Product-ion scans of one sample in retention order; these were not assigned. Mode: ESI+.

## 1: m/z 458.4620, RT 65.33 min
large, over 10%:
458.4658 441.3817 440.3586 429.2301 402.2163 326.3509 247.2560
small, up to 10%:
442.2160 422.7234 416.3827 400.6956 381.7042 344.3956 339.4199 304.3266 248.1570 205.1805 174.1510

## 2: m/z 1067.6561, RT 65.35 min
large, over 10%:
1011.5916 955.5297 899.4662
small, up to 10%:
843.4033

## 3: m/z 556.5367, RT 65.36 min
large, over 10%:
538.5067 527.4913 500.2473 444.1849 294.2821 292.2663 275.2395 163.1498 149.1342 147.1183 135.1183 123.1182 121.1027 109.1024 107.0865 97.1024 95.0866 93.0709

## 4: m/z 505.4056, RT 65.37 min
large, over 10%:
487.4948 455.4702 336.3304 241.2733 240.2706 191.1796 163.1506 151.1493 149.1342 137.1331 135.1176 125.1341 123.1180 121.1026 111.1180 109.1024 97.1023 95.0866

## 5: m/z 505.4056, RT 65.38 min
large, over 10%:
488.4411 487.5412 469.5086
small, up to 10%:
497.0439 470.5769 451.3334 449.4855 445.7281 433.4581 421.5005 415.4871 406.4083 393.4209 361.2864 294.2715 281.2561 240.2802 111.0993

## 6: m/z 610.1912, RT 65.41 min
large, over 10%:
415.0413 355.0736 299.0650 285.0128 281.0543 239.0975 221.0867 149.0465
small, up to 10%:
489.0607 418.9995 400.9887 373.0841 344.9802 225.0453 167.0573

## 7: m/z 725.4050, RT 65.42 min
large, over 10%:
708.4509 707.7205 706.8026 682.6322 681.6531 364.3413 351.3380 340.0862 333.3541
small, up to 10%:
667.5350 666.6173 588.6243 452.4386 365.3477 362.3647 361.3661 325.3242 311.3752

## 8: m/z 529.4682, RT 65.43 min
large, over 10%:
529.4663 487.4564 259.1722 235.1719 233.1926 231.1768 219.1767 217.1610 201.1296 163.1134 161.0978 149.0613 107.0504
small, up to 10%:
221.1196 203.1089 183.1188 165.0564 159.1186

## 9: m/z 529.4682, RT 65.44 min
large, over 10%:
487.5071 473.4464 417.3503 399.3658 259.1903 219.1855 203.1007
small, up to 10%:
511.5680 417.9689 357.3641 277.1804 231.1640 221.1268 217.1083 205.1548 167.0764 161.0990 149.0255

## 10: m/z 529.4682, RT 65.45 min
large, over 10%:
487.4611 473.4315 417.3194 399.3274 259.1357 219.1405 203.0584
small, up to 10%:
511.5491 357.3037 277.1601 231.1488 221.0750 217.0992 205.0847 167.0327 161.0567 148.9520 125.0834

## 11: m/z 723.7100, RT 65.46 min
large, over 10%:
706.7618 705.6552 681.5776 664.5809 663.4885 651.6693 599.4574
small, up to 10%:
688.6719 667.5128 625.5820 608.4957 607.6689 551.6609 471.1758 467.5676 453.4793 412.3311 271.2254

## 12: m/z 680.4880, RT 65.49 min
large, over 10%:
663.5980 662.6789 651.6806 624.3928 621.4144 551.7233 539.6749 508.7199 433.2278 423.4992 369.2564 354.3698 353.3727 341.3258 339.4162 311.3873 309.3824 227.2421

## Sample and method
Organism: Mus musculus
MS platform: LTQ Orbitrap Velos
Preparation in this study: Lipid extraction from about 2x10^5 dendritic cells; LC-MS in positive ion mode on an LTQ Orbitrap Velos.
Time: 0 h
Treatment: untreated
Material: dendritic cells
Method: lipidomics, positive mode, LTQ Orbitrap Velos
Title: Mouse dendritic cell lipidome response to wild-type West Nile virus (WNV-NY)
